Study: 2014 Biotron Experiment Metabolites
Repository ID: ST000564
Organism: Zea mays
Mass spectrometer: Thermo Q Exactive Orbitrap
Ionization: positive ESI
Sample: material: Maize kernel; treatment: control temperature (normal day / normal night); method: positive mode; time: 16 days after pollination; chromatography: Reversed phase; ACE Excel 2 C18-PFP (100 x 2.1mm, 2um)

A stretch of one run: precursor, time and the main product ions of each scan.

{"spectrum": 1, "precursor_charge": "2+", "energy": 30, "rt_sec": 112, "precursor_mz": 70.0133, "mzs": [52.2682,55.2310,56.9656,67.5106,76.5158,135.2063], "intensities": [7,6,100,30,45,5]}

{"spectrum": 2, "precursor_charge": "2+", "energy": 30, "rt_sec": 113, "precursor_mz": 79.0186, "mzs": [56.9656,67.5105,76.5157,85.5209], "intensities": [100,22,41,9]}

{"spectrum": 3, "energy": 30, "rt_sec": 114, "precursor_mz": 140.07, "mzs": [74.0972,80.9458,84.9606,98.9562,102.9710,114.0893,115.9708,116.9667,117.9666,140.0686], "intensities": [44,15,27,5,5,7,4,100,8,80]}

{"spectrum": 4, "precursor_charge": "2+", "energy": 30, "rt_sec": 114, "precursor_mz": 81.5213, "mzs": [53.0394,56.9657,60.9585,67.5106,69.5076,76.5161,78.5127,79.0552], "intensities": [18,100,19,21,10,35,12,8]}

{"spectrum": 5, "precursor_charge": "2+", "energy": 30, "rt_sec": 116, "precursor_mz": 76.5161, "mzs": [56.9657,58.0295,60.0453,67.5106,76.5159,85.5210], "intensities": [100,15,5,11,22,6]}

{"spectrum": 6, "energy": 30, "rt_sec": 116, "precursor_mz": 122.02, "mzs": [56.9657,84.9604,88.0239,97.0081,102.9709,105.0036,122.0194], "intensities": [13,100,4,10,32,13,39]}

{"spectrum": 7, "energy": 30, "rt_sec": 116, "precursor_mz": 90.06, "mzs": [56.9657,72.0814,79.0185,88.0238], "intensities": [100,5,10,13]}

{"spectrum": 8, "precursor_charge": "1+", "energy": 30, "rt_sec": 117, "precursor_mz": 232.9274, "mzs": [84.9605,97.0293,102.9704,136.0615,169.9340,183.9126,186.0086,190.9638,204.0184,213.9240,215.0176,222.0286], "intensities": [37,17,16,16,23,17,17,23,76,100,19,19]}

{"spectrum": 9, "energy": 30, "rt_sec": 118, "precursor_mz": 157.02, "mzs": [56.9657,68.9980,111.0084,111.9689,112.0118,116.0026,120.0080,125.0028,129.0189,129.9792,139.0029,140.0063], "intensities": [12,37,100,12,5,5,19,13,16,14,91,6]}

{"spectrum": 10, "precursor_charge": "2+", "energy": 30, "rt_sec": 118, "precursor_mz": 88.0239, "mzs": [56.9657,60.0451,67.5106,70.0658,72.0814,76.5158,79.0185,85.5210,88.0238], "intensities": [100,4,22,7,4,44,5,15,16]}

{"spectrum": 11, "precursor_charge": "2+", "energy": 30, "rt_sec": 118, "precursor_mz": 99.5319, "mzs": [55.0187,56.9656,57.0456,67.5106,69.0342,71.0499,71.0610,72.0450,76.5158,78.9976,79.0185,82.0294,83.0134,85.5209,88.0238,97.0081,97.0287,116.9947], "intensities": [10,100,12,38,6,14,5,26,60,8,32,6,18,21,47,89,7,9]}

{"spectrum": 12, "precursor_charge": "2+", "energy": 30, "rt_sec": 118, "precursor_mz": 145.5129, "mzs": [56.9657,72.0814,74.9758,76.5157,84.9603,97.9917,98.0127,99.0031,111.0024,115.0069,116.0023,116.9665,120.0078,122.5104,133.0172,134.0042,162.9908,177.0073], "intensities": [75,28,18,13,14,23,17,14,75,15,15,62,100,20,16,16,26,27]}
